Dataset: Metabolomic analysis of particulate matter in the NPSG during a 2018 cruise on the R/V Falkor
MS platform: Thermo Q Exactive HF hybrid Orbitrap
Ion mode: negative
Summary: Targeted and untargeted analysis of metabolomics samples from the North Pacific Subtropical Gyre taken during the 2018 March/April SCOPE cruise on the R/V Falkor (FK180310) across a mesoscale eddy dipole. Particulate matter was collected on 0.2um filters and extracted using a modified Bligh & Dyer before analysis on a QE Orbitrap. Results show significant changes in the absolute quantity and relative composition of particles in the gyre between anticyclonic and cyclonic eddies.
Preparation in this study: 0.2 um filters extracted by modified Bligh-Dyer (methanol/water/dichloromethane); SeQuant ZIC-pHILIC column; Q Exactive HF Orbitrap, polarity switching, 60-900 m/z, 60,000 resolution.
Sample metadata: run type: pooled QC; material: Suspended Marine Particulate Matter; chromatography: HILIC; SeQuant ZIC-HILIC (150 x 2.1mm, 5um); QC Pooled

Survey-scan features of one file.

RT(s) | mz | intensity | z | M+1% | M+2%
784 | 146.072 | 1.6e5 | - | - | -
785 | 61.017 | 5.2e5 | - | - | -
785 | 256.877 | 3.9e5 | - | - | -
785 | 60.979 | 2.1e5 | - | - | -
786 | 86.024 | 3.6e5 | - | - | -
786 | 61.027 | 3.3e5 | - | - | -
787 | 143.107 | 2.8e5 | - | - | -
787 | 107.024 | 3.5e5 | - | - | -
787 | 93.008 | 3.3e5 | - | - | -
787 | 227.445 | 3.1e5 | - | - | -
788 | 103.998 | 4.1e5 | - | - | -
788 | 294.891 | 4.0e5 | - | - | -
788 | 91.021 | 3.3e5 | - | - | -
788 | 154.906 | 2.3e5 | - | - | -
789 | 60.870 | 5.6e5 | - | - | -
789 | 97.029 | 3.8e5 | - | - | -
791 | 100.959 | 4.1e5 | - | - | -
791 | 470.886 | 2.8e5 | - | - | -
792 | 227.441 | 4.7e5 | - | - | -
793 | 627.791 | 3.3e5 | - | - | -
793 | 644.818 | 2.9e5 | - | - | -
794 | 428.810 | 5.9e5 | - | - | -
794 | 620.852 | 4.8e5 | - | - | -
794 | 198.919 | 4.6e5 | - | - | -
794 | 95.983 | 4.6e5 | - | - | -
795 | 407.890 | 5.3e5 | - | - | -
795 | 757.815 | 3.8e5 | - | - | -
796 | 97.047 | 5.3e5 | - | - | -
796 | 97.049 | 2.8e5 | - | - | -
796 | 642.821 | 5.5e5 | - | - | -
796 | 91.029 | 5.4e5 | - | - | -
796 | 412.846 | 4.2e5 | - | - | -
796 | 316.872 | 3.6e5 | - | - | -
796 | 127.039 | 3.3e5 | - | - | -
796 | 96.923 | 2.8e5 | - | - | -
797 | 318.858 | 6.2e5 | - | - | -
798 | 434.801 | 5.2e5 | - | - | -
798 | 548.747 | 4.4e5 | - | - | -
798 | 73.028 | 4.0e5 | - | - | -
798 | 512.796 | 3.3e5 | - | - | -
799 | 95.951 | 5.4e5 | - | - | -
799 | 87.008 | 4.2e5 | - | - | -
799 | 526.777 | 2.6e5 | - | - | -
800 | 98.966 | 4.2e5 | - | - | -
801 | 96.994 | 3.0e5 | - | - | -
802 | 115.039 | 2.6e5 | - | - | -
803 | 61.027 | 2.8e5 | - | - | -
803 | 254.894 | 2.4e5 | - | - | -
804 | 262.903 | 3.4e5 | - | - | -
804 | 99.044 | 2.8e5 | - | - | -
805 | 98.966 | 5.6e5 | - | - | -
805 | 252.874 | 3.9e5 | - | - | -
805 | 164.934 | 3.6e5 | - | - | -
805 | 219.175 | 3.4e5 | - | - | -
805 | 123.055 | 3.2e5 | - | - | -
805 | 86.024 | 2.8e5 | - | - | -
805 | 61.009 | 2.0e5 | - | - | -
806 | 68.013 | 5.5e5 | - | - | -
806 | 92.024 | 5.1e5 | - | - | -
806 | 82.029 | 3.6e5 | - | - | -
806 | 156.903 | 2.4e5 | - | - | -
807 | 122.035 | 5.4e5 | - | - | -
807 | 161.959 | 1.7e5 | - | - | -
808 | 157.051 | 5.8e5 | - | - | -
808 | 121.051 | 5.6e5 | - | - | -
808 | 148.051 | 5.5e5 | - | - | -
808 | 134.035 | 5.1e5 | - | - | -
808 | 105.045 | 5.1e5 | - | - | -
808 | 133.051 | 4.8e5 | - | - | -
808 | 90.009 | 4.7e5 | - | - | -
808 | 163.062 | 3.8e5 | - | - | -
808 | 159.066 | 3.4e5 | - | - | -
808 | 227.445 | 3.4e5 | - | - | -
808 | 147.067 | 3.1e5 | - | - | -
808 | 96.923 | 2.6e5 | - | - | -
808 | 236.884 | 2.6e5 | - | - | -
811 | 336.847 | 5.5e5 | - | - | -
811 | 105.959 | 3.3e5 | - | - | -
811 | 338.832 | 2.4e5 | - | - | -
811 | 254.871 | 2.2e5 | - | - | -
811 | 249.971 | 2.0e5 | - | - | -
812 | 234.908 | 2.0e5 | - | - | -
812 | 198.927 | 1.6e5 | - | - | -
812 | 157.015 | 1.5e5 | - | - | -
813 | 147.029 | 1.9e5 | - | - | -
814 | 143.107 | 2.6e5 | - | - | -
814 | 129.091 | 2.2e5 | - | - | -
814 | 154.905 | 5.2e5 | - | - | -
814 | 136.051 | 4.0e5 | - | - | -
814 | 114.935 | 3.3e5 | - | - | -
814 | 123.055 | 1.7e5 | - | - | -
814 | 234.870 | 1.6e5 | - | - | -
816 | 60.974 | 1.8e5 | - | - | -
816 | 258.875 | 1.5e5 | - | - | -
816 | 254.895 | 1.4e5 | - | - | -
817 | 117.018 | 2.7e5 | - | - | -
818 | 336.834 | 4.6e5 | - | - | -
818 | 256.877 | 4.5e5 | - | - | -
818 | 101.060 | 3.0e5 | - | - | -
818 | 199.170 | 2.9e5 | - | - | -
818 | 274.888 | 2.0e5 | - | - | -
819 | 157.123 | 2.8e5 | - | - | -
819 | 272.855 | 2.5e5 | - | - | -
820 | 118.040 | 5.6e5 | - | - | -
820 | 171.067 | 3.8e5 | - | - | -
820 | 123.055 | 3.6e5 | - | - | -
820 | 159.066 | 3.6e5 | - | - | -
820 | 93.008 | 1.9e5 | - | - | -
820 | 116.933 | 1.6e5 | - | - | -
820 | 103.039 | 1.4e5 | - | - | -
821 | 88.987 | 2.9e5 | - | - | -
821 | 213.149 | 1.5e5 | - | - | -
821 | 97.047 | 1.2e5 | - | - | -
822 | 60.957 | 2.3e5 | - | - | -
822 | 111.055 | 1.9e5 | - | - | -
823 | 120.937 | 2.4e5 | - | - | -
823 | 138.019 | 1.1e5 | - | - | -
824 | 154.913 | 1.4e5 | - | - | -
825 | 61.027 | 2.8e5 | - | - | -
825 | 243.124 | 1.4e5 | - | - | -
825 | 210.908 | 3.0e5 | - | - | -
825 | 114.019 | 1.5e5 | - | - | -
827 | 256.237 | 1.4e5 | - | - | -
828 | 148.961 | 3.8e5 | - | - | -
828 | 196.885 | 2.0e5 | - | - | -
828 | 96.910 | 1.1e5 | - | - | -
829 | 131.035 | 4.6e5 | - | - | -
829 | 203.093 | 1.7e5 | - | - | -
829 | 173.083 | 1.1e5 | - | - | -
830 | 135.970 | 2.3e5 | - | - | -
830 | 149.008 | 1.2e5 | - | - | -
830 | 144.056 | 8.6e4 | - | - | -
831 | 171.102 | 1.4e5 | - | - | -
831 | 96.942 | 1.4e5 | - | - | -
831 | 116.019 | 1.1e5 | - | - | -
832 | 60.957 | 2.6e5 | - | - | -
832 | 125.899 | 2.5e5 | - | - | -
833 | 60.870 | 5.1e5 | - | - | -
833 | 196.928 | 1.4e5 | - | - | -
834 | 61.017 | 2.2e5 | - | - | -
835 | 136.076 | 1.1e5 | - | - | -
836 | 147.029 | 1.8e5 | - | - | -
837 | 194.930 | 3.2e5 | - | - | -
837 | 128.034 | 1.3e5 | - | - | -
837 | 189.040 | 9.2e4 | - | - | -
837 | 184.007 | 7.1e4 | - | - | -
838 | 60.870 | 5.0e5 | - | - | -
838 | 156.943 | 4.7e5 | - | - | -
838 | 348.870 | 1.5e5 | - | - | -
838 | 87.019 | 9.6e4 | - | - | -
839 | 61.009 | 1.7e5 | - | - | -
839 | 83.049 | 9.0e4 | - | - | -
839 | 217.108 | 8.8e4 | - | - | -
840 | 146.072 | 1.6e5 | - | - | -
840 | 187.097 | 1.3e5 | - | - | -
841 | 92.959 | 2.1e5 | - | - | -
841 | 231.088 | 1.4e5 | - | - | -
841 | 210.972 | 8.8e4 | - | - | -
843 | 135.056 | 1.1e5 | - | - | -
844 | 96.976 | 1.6e5 | - | - | -
846 | 125.035 | 1.9e5 | - | - | -
846 | 100.039 | 1.3e5 | - | - | -
846 | 117.055 | 1.1e5 | - | - | -
847 | 72.008 | 9.9e4 | - | - | -
848 | 143.071 | 2.1e5 | - | - | -
848 | 185.154 | 8.8e4 | - | - | -
849 | 96.911 | 1.3e5 | - | - | -
849 | 134.071 | 1.1e5 | - | - | -
849 | 217.108 | 8.8e4 | - | - | -
850 | 252.921 | 1.3e5 | - | - | -
851 | 158.008 | 1.1e5 | - | - | -
851 | 333.156 | 9.7e4 | - | - | -
851 | 194.906 | 9.3e4 | - | - | -
852 | 120.056 | 6.3e5 | - | - | -
852 | 134.035 | 5.9e5 | - | - | -
852 | 171.067 | 5.8e5 | - | - | -
852 | 105.045 | 5.6e5 | - | - | -
852 | 121.051 | 5.5e5 | - | - | -
852 | 157.051 | 5.1e5 | - | - | -
852 | 133.051 | 4.9e5 | - | - | -
852 | 159.067 | 4.7e5 | - | - | -
852 | 147.067 | 4.3e5 | - | - | -
852 | 186.078 | 4.0e5 | - | - | -
852 | 175.062 | 4.0e5 | - | - | -
852 | 90.009 | 3.6e5 | - | - | -
852 | 144.056 | 3.2e5 | - | - | -
852 | 177.077 | 3.2e5 | - | - | -
852 | 116.024 | 2.9e5 | - | - | -
852 | 187.062 | 2.7e5 | - | - | -
852 | 198.078 | 2.3e5 | - | - | -
852 | 173.082 | 2.3e5 | - | - | -
852 | 216.089 | 2.2e5 | - | - | -
852 | 161.046 | 2.2e5 | - | - | -
852 | 202.073 | 1.9e5 | - | - | -
852 | 89.013 | 1.7e5 | - | - | -
852 | 183.067 | 1.6e5 | - | - | -
852 | 174.067 | 1.5e5 | - | - | -
852 | 128.967 | 1.5e5 | - | - | -
852 | 150.030 | 7.6e4 | - | - | -
855 | 91.021 | 2.4e5 | - | - | -
855 | 134.960 | 1.4e5 | - | - | -
855 | 94.913 | 1.3e5 | - | - | -
855 | 291.145 | 1.0e5 | - | - | -
856 | 149.994 | 1.2e5 | - | - | -
856 | 560.877 | 1.1e5 | - | - | -
857 | 176.932 | 5.0e5 | - | - | -
857 | 156.943 | 4.2e5 | - | - | -
858 | 60.016 | 9.2e4 | - | - | -
859 | 60.870 | 3.4e5 | - | - | -
859 | 85.028 | 1.9e5 | - | - | -
859 | 138.937 | 1.4e5 | - | - | -
859 | 94.956 | 6.6e4 | - | - | -
859 | 119.024 | 2.1e5 | - | - | -
859 | 146.035 | 1.4e5 | - | - | -
859 | 219.088 | 1.2e5 | - | - | -
859 | 94.004 | 1.1e5 | - | - | -
859 | 113.035 | 1.1e5 | - | - | -
859 | 213.089 | 9.2e4 | - | - | -
859 | 117.055 | 6.7e4 | - | - | -
860 | 171.102 | 1.0e5 | - | - | -
861 | 61.027 | 2.6e5 | - | - | -
861 | 166.054 | 1.8e5 | - | - | -
862 | 114.935 | 2.5e5 | - | - | -
863 | 61.004 | 1.4e5 | - | - | -
864 | 172.062 | 2.1e5 | - | - | -
864 | 190.073 | 1.5e5 | - | - | -
864 | 119.061 | 8.4e4 | - | - | -
864 | 156.056 | 7.9e4 | - | - | -
864 | 160.979 | 7.8e4 | - | - | -
865 | 185.082 | 1.8e5 | - | - | -
865 | 168.004 | 9.5e4 | - | - | -
865 | 174.941 | 9.4e4 | - | - | -
865 | 333.156 | 8.8e4 | - | - | -
866 | 82.029 | 4.8e5 | - | - | -
866 | 191.056 | 1.6e5 | - | - | -
867 | 81.045 | 4.4e5 | - | - | -
867 | 107.024 | 3.8e5 | - | - | -
867 | 95.024 | 3.5e5 | - | - | -
867 | 160.051 | 2.2e5 | - | - | -
867 | 158.047 | 1.3e5 | - | - | -
867 | 166.062 | 1.2e5 | - | - | -
867 | 100.039 | 1.1e5 | - | - | -
867 | 239.106 | 7.9e4 | - | - | -
868 | 94.963 | 1.4e5 | - | - | -
868 | 87.019 | 1.0e5 | - | - | -
868 | 240.871 | 8.5e4 | - | - | -
868 | 105.935 | 8.0e4 | - | - | -
869 | 114.935 | 2.5e5 | - | - | -
869 | 103.003 | 1.0e5 | - | - | -
870 | 61.027 | 2.4e5 | - | - | -
870 | 165.078 | 1.1e5 | - | - | -
870 | 136.076 | 8.5e4 | - | - | -
870 | 98.966 | 2.5e5 | - | - | -
870 | 117.003 | 6.9e4 | - | - | -
871 | 65.013 | 6.1e5 | - | - | -
871 | 96.911 | 2.0e5 | - | - | -
871 | 164.046 | 1.6e5 | - | - | -
871 | 203.093 | 1.6e5 | - | - | -
871 | 94.913 | 1.4e5 | - | - | -
871 | 116.019 | 9.8e4 | - | - | -
872 | 171.102 | 1.2e5 | - | - | -
872 | 113.060 | 1.1e5 | - | - | -
872 | 273.135 | 1.0e5 | - | - | -
873 | 60.870 | 6.2e5 | - | - | -
874 | 202.073 | 1.8e5 | - | - | -
874 | 96.008 | 1.5e5 | - | - | -
874 | 83.993 | 1.2e5 | - | - | -
874 | 184.007 | 1.0e5 | - | - | -
874 | 184.062 | 9.6e4 | - | - | -
874 | 245.104 | 9.5e4 | - | - | -
875 | 219.087 | 1.1e5 | - | - | -
875 | 123.019 | 1.1e5 | - | - | -
875 | 135.056 | 1.1e5 | - | - | -
875 | 108.039 | 9.7e4 | - | - | -
876 | 138.019 | 1.3e5 | - | - | -
876 | 237.124 | 9.1e4 | - | - | -
877 | 277.130 | 2.0e5 | - | - | -
878 | 210.078 | 9.7e4 | - | - | -
879 | 98.966 | 2.5e5 | - | - | -
880 | 60.967 | 5.2e5 | - | - | -
880 | 60.974 | 1.8e5 | - | - | -
881 | 116.933 | 1.4e5 | - | - | -
882 | 61.009 | 1.7e5 | - | - | -
883 | 116.019 | 1.3e5 | - | - | -
884 | 117.003 | 1.0e5 | - | - | -
885 | 136.051 | 5.2e5 | - | - | -
885 | 60.982 | 4.4e5 | - | - | -
885 | 111.055 | 2.7e5 | - | - | -
885 | 98.966 | 1.7e5 | - | - | -
885 | 152.046 | 1.6e5 | - | - | -
885 | 94.029 | 1.1e5 | - | - | -
885 | 96.056 | 1.1e5 | - | - | -
885 | 127.050 | 9.8e4 | - | - | -
885 | 133.059 | 7.5e4 | - | - | -
886 | 61.017 | 2.6e5 | - | - | -
887 | 118.941 | 6.0e5 | - | - | -
887 | 60.967 | 5.5e5 | - | - | -
887 | 114.935 | 2.7e5 | - | - | -
887 | 348.870 | 1.9e5 | - | - | -
887 | 149.994 | 1.8e5 | - | - | -
887 | 213.089 | 1.3e5 | - | - | -
888 | 122.035 | 6.0e5 | - | - | -
888 | 134.035 | 6.0e5 | - | - | -
888 | 164.046 | 1.5e5 | - | - | -
888 | 198.078 | 1.5e5 | - | - | -
888 | 210.078 | 1.3e5 | - | - | -
889 | 158.008 | 1.2e5 | - | - | -
890 | 98.966 | 2.4e5 | - | - | -
890 | 60.958 | 1.5e5 | - | - | -
890 | 61.027 | 2.6e5 | - | - | -
890 | 61.009 | 1.6e5 | - | - | -
893 | 136.051 | 6.2e5 | - | - | -
893 | 82.029 | 6.1e5 | - | - | -
893 | 163.062 | 5.4e5 | - | - | -
893 | 107.024 | 5.1e5 | - | - | -
893 | 81.045 | 4.8e5 | - | - | -
893 | 65.997 | 4.7e5 | - | - | -
893 | 124.051 | 4.1e5 | - | - | -
893 | 107.043 | 3.6e5 | - | - | -
893 | 95.024 | 3.5e5 | - | - | -
893 | 123.055 | 3.5e5 | - | - | -
893 | 110.035 | 3.2e5 | - | - | -
893 | 125.035 | 2.5e5 | - | - | -
893 | 152.046 | 1.9e5 | - | - | -
893 | 96.008 | 1.8e5 | - | - | -
893 | 134.072 | 1.7e5 | - | - | -
893 | 190.073 | 1.6e5 | - | - | -
893 | 139.050 | 1.6e5 | - | - | -
893 | 103.039 | 1.1e5 | - | - | -
893 | 165.019 | 8.8e4 | - | - | -
893 | 225.089 | 8.5e4 | - | - | -
894 | 184.062 | 1.4e5 | - | - | -
894 | 183.067 | 8.9e4 | - | - | -
895 | 96.056 | 1.4e5 | - | - | -
895 | 89.013 | 9.7e4 | - | - | -
895 | 174.067 | 7.4e4 | - | - | -
896 | 60.870 | 4.7e5 | - | - | -
896 | 115.075 | 4.7e5 | - | - | -
896 | 83.993 | 1.3e5 | - | - | -
897 | 61.017 | 4.4e5 | - | - | -
897 | 121.040 | 2.5e5 | - | - | -
897 | 227.444 | 1.9e5 | - | - | -
897 | 60.974 | 1.9e5 | - | - | -
897 | 165.078 | 1.4e5 | - | - | -
897 | 117.003 | 1.2e5 | - | - | -
897 | 158.047 | 1.0e5 | - | - | -
897 | 213.089 | 1.0e5 | - | - | -
897 | 133.059 | 8.3e4 | - | - | -
898 | 121.051 | 5.9e5 | - | - | -
898 | 131.036 | 5.0e5 | - | - | -
898 | 129.018 | 2.1e5 | - | - | -
898 | 69.008 | 2.0e5 | - | - | -
898 | 133.040 | 1.8e5 | - | - | -
898 | 61.008 | 1.6e5 | - | - | -
898 | 119.061 | 7.0e4 | - | - | -
899 | 273.135 | 1.2e5 | - | - | -
900 | 194.906 | 9.7e4 | - | - | -
901 | 76.003 | 1.3e5 | - | - | -
901 | 243.124 | 1.2e5 | - | - | -
901 | 217.108 | 9.9e4 | - | - | -
901 | 87.019 | 8.6e4 | - | - | -
901 | 156.943 | 5.6e5 | - | - | -
901 | 80.916 | 5.2e5 | - | - | -
901 | 172.976 | 3.9e5 | - | - | -
901 | 78.918 | 3.7e5 | - | - | -
901 | 142.962 | 2.3e5 | - | - | -
903 | 61.004 | 2.4e5 | - | - | -
903 | 289.130 | 1.4e5 | - | - | -
903 | 256.947 | 9.9e4 | - | - | -
904 | 257.939 | 1.8e5 | - | - | -
904 | 184.007 | 7.9e4 | - | - | -
905 | 172.062 | 1.7e5 | - | - | -
905 | 83.049 | 1.1e5 | - | - | -
905 | 103.039 | 1.0e5 | - | - | -
905 | 96.976 | 9.7e4 | - | - | -
907 | 116.024 | 1.7e5 | - | - | -
907 | 100.039 | 1.5e5 | - | - | -
907 | 61.009 | 1.3e5 | - | - | -
908 | 118.040 | 5.7e5 | - | - | -
908 | 82.040 | 5.6e5 | - | - | -
908 | 150.067 | 5.6e5 | - | - | -
908 | 133.051 | 4.8e5 | - | - | -
908 | 171.067 | 4.7e5 | - | - | -
908 | 186.078 | 4.6e5 | - | - | -
908 | 175.062 | 4.2e5 | - | - | -
908 | 111.055 | 3.4e5 | - | - | -
908 | 93.008 | 3.1e5 | - | - | -
908 | 138.066 | 3.0e5 | - | - | -
908 | 144.056 | 2.9e5 | - | - | -
908 | 205.072 | 2.8e5 | - | - | -
908 | 99.019 | 2.7e5 | - | - | -
908 | 187.062 | 2.5e5 | - | - | -
908 | 201.077 | 2.4e5 | - | - | -
908 | 119.024 | 2.1e5 | - | - | -
908 | 146.035 | 1.9e5 | - | - | -
908 | 108.056 | 1.9e5 | - | - | -
908 | 202.073 | 1.7e5 | - | - | -
908 | 67.029 | 1.7e5 | - | - | -
908 | 191.056 | 1.6e5 | - | - | -
908 | 184.062 | 1.4e5 | - | - | -
